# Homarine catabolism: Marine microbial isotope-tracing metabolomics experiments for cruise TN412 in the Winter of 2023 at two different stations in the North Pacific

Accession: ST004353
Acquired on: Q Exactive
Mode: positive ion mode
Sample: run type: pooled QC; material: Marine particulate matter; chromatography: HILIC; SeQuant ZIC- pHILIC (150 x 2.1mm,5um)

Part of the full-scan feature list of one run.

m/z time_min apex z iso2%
75.056 0.10 4.7e5 - -
68.050 0.10 3.6e5 - -
102.092 0.10 3.5e5 - -
61.040 0.10 2.8e5 - -
111.092 0.12 2.5e7 1 -
115.123 0.12 1.8e7 - -
113.108 0.12 1.5e7 1 -
72.082 0.12 1.1e7 1 -
88.076 0.12 8.9e6 1 -
139.123 0.12 8.5e6 - -
96.081 0.12 4.1e6 - -
132.102 0.12 2.9e6 - -
157.134 0.12 2.4e6 - -
100.113 0.12 2.1e6 - -
112.076 0.12 2.1e6 - -
114.092 0.12 2.0e6 1 -
98.097 0.12 2.0e6 - -
116.107 0.12 1.8e6 - -
70.066 0.12 1.5e6 1 -
87.092 0.12 1.5e6 - -
130.087 0.12 1.1e6 - -
86.061 0.12 5.4e5 - -
97.077 0.12 4.1e5 - -
99.092 0.12 3.9e5 - -
125.108 0.12 3.0e5 - -
94.066 0.12 2.8e5 - -
158.118 0.12 2.7e5 - -
154.134 0.12 2.4e5 - -
74.097 0.13 2.3e7 1 -
144.928 0.13 3.7e6 - -
128.954 0.13 2.8e6 - -
324.077 0.13 1.4e6 - -
118.066 0.13 9.9e5 - -
62.983 0.13 9.2e5 - -
410.162 0.13 6.7e5 1 -
423.157 0.13 5.5e5 - -
259.148 0.13 4.4e5 - -
369.135 0.13 4.4e5 - -
383.400 0.13 4.3e5 1 -
338.342 0.13 4.2e5 1 -
131.118 0.13 4.1e5 - -
184.920 0.13 2.6e5 - -
146.926 0.13 2.6e5 - -
160.902 0.15 2.9e6 - -
176.876 0.15 7.6e5 - -
367.094 0.15 6.9e5 - -
162.900 0.15 4.2e5 - -
266.866 0.15 3.2e5 - -
200.894 0.15 2.5e5 - -
78.956 0.16 1.4e6 - -
94.930 0.16 1.1e6 - -
92.038 0.16 3.0e5 - -
309.041 0.20 6.4e5 - -
104.071 0.48 2.7e5 - -
104.071 0.68 3.1e5 - -
296.046 0.76 1.4e7 - -
341.104 0.76 2.0e6 - -
118.066 0.77 9.0e5 - -
339.265 0.77 3.7e5 - -
96.089 0.85 3.6e5 - -
104.071 0.90 3.6e5 - -
78.956 0.91 3.6e5 - -
128.954 0.93 4.6e5 - -
297.050 0.94 5.7e5 - -
104.071 0.97 3.5e5 - -
269.035 1.08 1.5e6 - -
568.297 1.26 8.5e5 1 7
128.954 1.26 3.4e5 - -
243.183 1.30 1.0e6 2 -
460.271 1.30 3.0e5 - -
432.239 1.40 1.3e6 - -
404.207 1.40 4.9e5 - -
514.287 1.40 3.5e5 1 -
433.242 1.45 3.5e5 1 -
320.171 1.47 1.1e6 1 3
387.181 1.47 4.4e5 - -
316.212 1.48 3.7e5 1 -
259.148 1.54 3.9e5 1 -
350.218 1.59 5.8e5 1 5
287.149 1.59 2.5e5 1 -
274.274 1.61 1.4e6 1 -
266.160 1.61 1.2e6 1 -
249.134 1.61 1.1e6 1 -
118.066 1.61 1.0e6 - -
294.191 1.61 5.2e5 1 -
496.276 1.62 7.8e5 1 8
99.045 1.62 5.8e5 1 -
163.133 1.64 1.1e6 1 -
217.107 1.64 3.1e5 1 -
468.245 1.65 8.7e5 1 5
98.985 1.65 3.7e5 - -
88.076 1.68 3.6e5 - -
198.186 1.70 8.5e5 1 -
196.170 1.70 3.0e5 1 -
171.149 1.72 2.5e5 - -
290.269 1.76 8.5e5 1 -
99.092 1.76 2.7e5 - -
388.255 1.79 3.1e5 1 -
338.181 1.81 3.7e6 1 2
366.213 1.81 5.8e5 1 -
96.089 1.81 3.7e5 - -
218.212 1.81 3.1e5 - -
91.055 1.81 2.9e5 - -
284.171 1.86 5.7e5 1 6
344.228 1.86 5.7e5 1 -
267.144 1.86 5.5e5 1 7
300.202 1.92 5.3e5 1 -
283.175 1.92 2.7e5 1 -
190.958 1.95 8.2e5 1 -
397.912 1.96 9.0e5 - -
188.958 1.96 7.8e5 - -
399.912 1.96 7.7e5 - -
147.931 1.96 4.0e5 - -
149.931 1.96 3.7e5 - -
239.149 2.01 9.7e5 1 -
256.176 2.01 3.7e5 1 -
226.180 2.02 1.7e6 1 -
244.191 2.02 1.2e6 1 -
289.249 2.02 1.1e6 1 -
100.076 2.04 7.8e5 1 -
104.071 2.06 4.8e5 - -
152.128 2.09 3.3e5 - -
135.102 2.09 2.9e5 - -
114.092 2.10 5.8e6 1 -
195.123 2.13 2.6e7 1 1
212.150 2.13 4.2e6 1 1
240.181 2.13 3.8e6 1 -
133.086 2.13 6.4e5 1 -
177.112 2.13 4.7e5 1 -
89.060 2.13 4.2e5 - -
217.105 2.13 2.5e5 - -
302.197 2.18 3.1e6 1 2
212.165 2.21 2.5e5 - -
330.192 2.24 3.6e5 1 -
118.066 2.25 9.3e5 - -
202.180 2.27 1.3e7 1 1
227.176 2.27 1.2e6 1 -
352.197 2.27 6.0e5 1 -
126.055 2.27 5.8e5 1 -
233.150 2.27 4.1e5 - -
110.061 2.27 3.2e5 - -
396.275 2.27 2.9e5 1 -
151.097 2.28 3.9e6 1 1
168.123 2.28 1.7e6 1 2
292.176 2.28 9.6e5 - -
196.155 2.28 4.2e5 - -
356.192 2.28 3.8e5 - -
338.181 2.28 3.7e5 1 -
229.107 2.28 3.7e5 - -
198.149 2.28 3.4e5 - -
89.060 2.28 3.0e5 - -
247.167 2.30 2.0e6 1 -
239.139 2.30 1.6e6 1 -
284.197 2.30 1.3e6 1 -
124.087 2.30 1.2e6 1 -
478.317 2.30 3.7e5 1 -
206.139 2.31 5.8e5 - -
118.066 2.33 9.8e5 - -
217.107 2.36 1.5e6 1 -
280.176 2.36 1.4e6 1 -
173.081 2.36 6.3e5 1 -
235.118 2.36 5.7e5 1 -
252.145 2.36 5.7e5 1 -
123.041 2.38 2.9e5 - -
128.954 2.42 3.1e5 - -
88.076 2.48 3.6e5 - -
96.045 2.53 1.2e6 1 -
118.066 2.58 1.0e6 - -
267.144 2.59 2.9e5 - -
284.171 2.61 5.0e5 1 -
96.089 2.62 3.5e5 - -
123.056 2.79 1.2e6 1 -
118.066 2.81 1.1e6 - -
144.982 2.94 1.0e6 - -
353.936 3.00 4.4e5 1 46
146.981 3.02 4.3e5 - -
130.087 3.18 2.3e6 - -
148.097 3.18 1.8e6 1 -
230.248 3.18 2.6e5 - -
83.061 3.27 1.1e6 1 -
96.089 3.28 4.0e5 - -
88.076 3.35 3.2e5 - -
280.176 3.36 2.8e5 - -
217.107 3.38 3.8e5 1 -
96.089 3.46 4.1e5 - -
134.081 3.53 3.0e5 - -
134.081 3.59 4.5e5 - -
88.076 3.59 3.1e5 - -
267.144 3.70 2.6e5 1 -
284.171 3.75 4.5e5 1 -
252.109 3.87 2.5e5 - -
150.113 3.92 1.3e6 1 -
113.110 4.04 2.5e5 - -
95.086 4.18 5.6e6 - -
121.040 4.30 9.3e5 1 -
139.050 4.30 6.0e5 - -
88.076 4.35 4.2e5 - -
96.089 4.36 3.9e5 - -
118.066 4.44 1.1e6 - -
92.038 4.47 1.1e6 - -
96.089 4.87 4.1e5 - -
124.040 4.90 6.3e5 1 -
88.076 5.02 3.2e5 - -
268.104 5.07 1.1e6 - -
136.062 5.34 3.6e6 - -
137.059 5.37 2.7e5 - -
137.065 5.39 2.4e5 - -
265.004 5.45 8.0e5 - -
88.076 5.48 3.3e5 - -
223.977 5.53 2.6e5 - -
88.076 5.54 3.1e5 1 -
91.055 5.60 2.5e5 1 -
272.970 5.74 3.3e5 - -
96.089 5.77 4.4e5 1 -
134.118 5.82 7.9e5 - -
98.097 5.82 2.6e5 - -
112.112 6.02 6.1e7 1 -
62.061 6.06 2.9e5 - -
276.196 6.08 1.0e6 - -
154.053 6.08 6.2e5 1 -
98.097 6.12 2.5e5 1 -
90.092 6.26 3.8e5 - -
247.167 6.28 5.4e5 - -
113.110 6.31 2.5e5 - -
338.342 6.32 1.2e6 1 -
114.092 6.32 4.4e5 - -
149.024 6.32 3.1e5 - -
144.069 6.35 2.9e6 - -
88.076 6.35 3.6e5 - -
174.022 6.35 3.4e5 - -
204.129 6.35 2.6e5 - -
146.076 6.39 4.5e7 - -
145.079 6.39 3.3e6 - -
144.075 6.39 9.6e5 - -
101.083 6.39 3.6e5 - -
145.072 6.40 1.2e7 - -
138.055 6.40 8.5e6 1 -
143.066 6.40 1.0e6 - -
142.062 6.40 3.2e5 - -
124.087 6.48 3.7e5 - -
61.040 6.57 1.9e6 1 -
118.123 6.60 2.6e5 1 -
239.139 6.64 1.0e6 - -
88.076 6.71 3.7e5 - -
120.081 6.88 4.4e5 1 -
62.061 6.89 4.2e5 - -
118.066 6.92 1.1e6 - -
166.086 6.94 4.8e5 - -
62.061 6.95 4.2e5 - -
173.129 7.11 3.4e5 - -
120.102 7.12 5.2e5 1 -
62.061 7.12 4.2e5 - -
102.092 7.15 2.9e5 - -
137.046 7.26 1.5e6 1 -
62.061 7.31 4.7e5 1 -
62.061 7.38 4.3e5 - -
144.102 7.41 1.2e6 1 -
150.113 7.41 7.4e5 1 -
88.076 7.41 4.1e5 - -
250.988 7.43 1.1e7 1 -
132.102 7.43 2.5e6 1 -
268.015 7.43 8.8e5 - -
128.954 7.43 6.3e5 - -
87.092 7.43 3.7e5 - -
138.055 7.43 2.9e5 - -
62.061 7.46 4.2e5 - -
118.066 7.51 1.1e6 - -
127.073 7.54 1.4e6 - -
86.061 7.54 2.8e5 1 -
76.076 7.57 6.5e6 1 -
184.064 7.57 3.9e5 1 6
86.061 7.63 2.6e5 - -
112.051 7.69 2.6e6 1 1
157.097 7.69 4.7e5 1 -
62.061 7.74 4.8e5 - -
96.089 7.80 2.7e5 - -
88.076 7.81 3.4e5 - -
179.005 7.91 4.3e5 - -
88.076 8.00 3.7e5 - -
171.113 8.03 2.3e6 - -
144.928 8.04 2.5e5 - -
62.061 8.06 5.5e5 - -
204.123 8.06 2.7e5 - -
118.087 8.07 8.8e7 1 -
124.100 8.07 2.5e6 - -
119.084 8.07 6.4e5 - -
123.097 8.12 5.2e5 - -
354.051 8.12 3.2e5 - -
96.089 8.12 3.0e5 - -
132.102 8.15 5.0e5 1 -
61.040 8.16 3.3e5 - -
62.061 8.18 4.8e5 - -
86.097 8.18 2.5e5 - -
86.061 8.24 3.5e5 - -
141.001 8.24 2.5e5 - -
114.092 8.30 3.9e5 - -
164.057 8.38 4.5e5 1 -
150.059 8.41 2.8e5 - -
130.050 8.43 3.0e5 - -
194.085 8.44 4.2e5 - -
137.046 8.44 3.2e5 1 -
158.154 8.55 4.6e5 1 -
141.031 8.59 6.8e5 1 -
62.061 8.59 5.2e5 - -
138.055 8.61 2.0e6 1 -
250.051 8.61 1.1e6 - -
62.061 8.81 5.2e5 - -
182.068 8.82 3.1e5 1 -
112.051 8.82 2.5e5 - -
234.077 8.84 1.2e6 - -
62.061 8.89 5.6e5 1 -
175.108 8.95 2.9e5 - -
190.108 8.96 5.9e5 - -
162.113 8.98 3.0e6 1 -
153.054 9.04 5.7e5 1 5
152.057 9.06 1.1e7 1 1
104.071 9.06 3.4e6 - -
174.039 9.06 1.4e6 1 -
190.013 9.06 1.3e6 1 7
92.038 9.06 6.8e5 - -
148.097 9.09 1.1e6 1 -
236.149 9.10 1.7e6 1 -
168.069 9.10 2.8e5 - -
61.040 9.13 2.6e5 - -
121.032 9.16 6.2e6 1 5
180.102 9.18 3.6e5 - -
165.058 9.19 1.5e6 1 5
139.050 9.19 1.5e6 1 -
147.048 9.22 3.3e5 - -
160.097 9.24 1.3e6 1 -
277.090 9.27 6.4e5 1 -
166.073 9.27 4.3e5 - -
143.082 9.30 2.7e5 1 -
86.061 9.32 3.6e5 - -
164.092 9.32 3.2e5 - -
72.082 9.33 3.6e5 - -
210.145 9.42 4.5e5 - -
88.076 9.53 8.8e5 1 -
155.082 9.55 3.4e6 1 -
106.087 9.56 6.7e6 1 -
62.061 9.56 4.1e5 - -
118.066 9.61 1.2e6 - -
96.089 9.69 2.4e5 - -
70.066 9.72 4.9e5 1 -
116.071 9.75 3.6e6 1 -
139.050 9.75 2.1e6 1 -
143.082 9.81 2.6e5 - -
164.092 9.97 1.5e6 1 -
62.061 10.02 4.8e5 1 -
174.149 10.05 4.4e5 1 -
309.041 10.05 3.3e5 - -
144.982 10.05 3.0e5 - -
123.041 10.09 1.3e6 1 15
250.051 10.09 2.7e5 1 -
234.077 10.13 7.1e5 - -
367.094 10.13 6.0e5 - -
277.090 10.13 4.8e5 1 -
164.067 10.13 4.5e5 - -
86.061 10.13 3.3e5 - -
166.086 10.13 2.7e5 - -
132.102 10.14 2.0e7 1 -
143.082 10.14 3.6e5 1 -
62.061 10.20 5.6e5 - -
160.097 10.22 6.9e5 1 -
61.040 10.25 2.6e5 - -
182.081 10.31 3.2e5 1 -
246.097 10.37 2.2e6 1 2
136.047 10.42 3.3e5 - -
135.048 10.43 4.8e7 1 5
212.095 10.43 1.8e7 1 -
162.113 10.43 2.2e6 - -
179.074 10.43 9.2e5 1 6
169.106 10.48 2.5e5 - -
146.118 10.49 2.0e6 1 -
145.061 10.57 1.5e6 1 -
129.066 10.57 9.5e5 1 -
134.081 10.57 6.1e5 1 -
236.149 10.62 3.4e6 1 1
329.135 10.99 4.5e5 1 -
176.128 11.07 6.8e5 1 -
247.058 11.13 3.2e5 1 -
660.064 11.16 3.1e5 - -
450.048 11.16 2.7e5 - -
169.093 11.20 9.1e5 - -
448.051 11.20 7.1e5 - -
336.053 11.20 6.9e5 - -
168.090 11.20 2.4e5 - -
444.057 11.21 9.1e5 - -
713.067 11.23 9.9e6 - -
711.070 11.23 8.0e6 1 -
715.064 11.23 7.6e6 - -
719.059 11.23 1.8e6 - -
340.048 11.23 1.2e6 - -
446.054 11.23 1.1e6 - -
707.077 11.23 9.3e5 - -
553.059 11.23 8.5e5 - -
497.060 11.23 7.3e5 1 -
501.054 11.23 7.2e5 - -
393.051 11.23 5.2e5 - -
605.063 11.23 3.9e5 - -
